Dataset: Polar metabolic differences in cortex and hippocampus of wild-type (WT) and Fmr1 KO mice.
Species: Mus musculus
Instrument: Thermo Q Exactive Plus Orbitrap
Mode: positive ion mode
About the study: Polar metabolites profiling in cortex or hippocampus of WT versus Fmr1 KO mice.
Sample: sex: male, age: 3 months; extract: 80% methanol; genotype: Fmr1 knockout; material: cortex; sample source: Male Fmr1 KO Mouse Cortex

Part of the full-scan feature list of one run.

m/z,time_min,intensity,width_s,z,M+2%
943.836,7.45,2.6e5,13,-,-
203.053,7.45,2.5e5,19,-,-
865.310,7.45,1.6e5,16,-,-
332.075,7.45,1.0e5,15,-,-
262.128,7.48,3.8e5,20,-,-
203.103,7.48,2.8e5,23,-,-
344.091,7.48,2.3e5,17,-,-
652.518,7.48,1.4e5,9,-,-
269.040,7.50,5.7e5,13,-,-
168.077,7.50,5.0e5,15,-,-
173.021,7.50,1.6e5,15,-,-
300.975,7.50,1.5e5,19,-,-
131.118,7.50,1.0e5,22,-,-
270.120,7.50,8.4e4,7,-,-
232.043,7.50,7.4e4,9,-,-
190.035,7.50,6.2e4,10,-,-
830.499,7.52,1.5e5,7,-,-
285.013,7.52,1.1e5,6,-,-
140.011,7.52,8.7e4,10,-,-
81.045,7.52,8.4e4,15,-,-
406.132,7.55,4.7e5,22,1,-
943.520,7.55,2.3e5,10,-,-
903.020,7.55,1.2e5,12,-,-
127.050,7.55,1.2e5,15,-,-
222.097,7.55,9.1e4,19,-,-
269.211,7.55,9.1e4,15,-,-
174.040,7.55,8.1e4,13,-,-
278.993,7.57,2.1e5,22,-,-
652.258,7.57,2.1e5,19,-,-
291.155,7.57,2.0e5,19,-,-
144.982,7.57,2.0e5,10,-,-
429.208,7.57,1.8e5,20,-,-
244.980,7.57,1.7e5,25,-,-
340.198,7.57,1.4e5,19,-,-
441.155,7.57,1.4e5,15,-,-
95.061,7.57,1.3e5,30,-,-
400.132,7.57,1.2e5,13,-,-
162.076,7.57,1.1e5,10,-,-
351.158,7.57,8.3e4,13,-,-
246.074,7.57,8.0e4,7,-,-
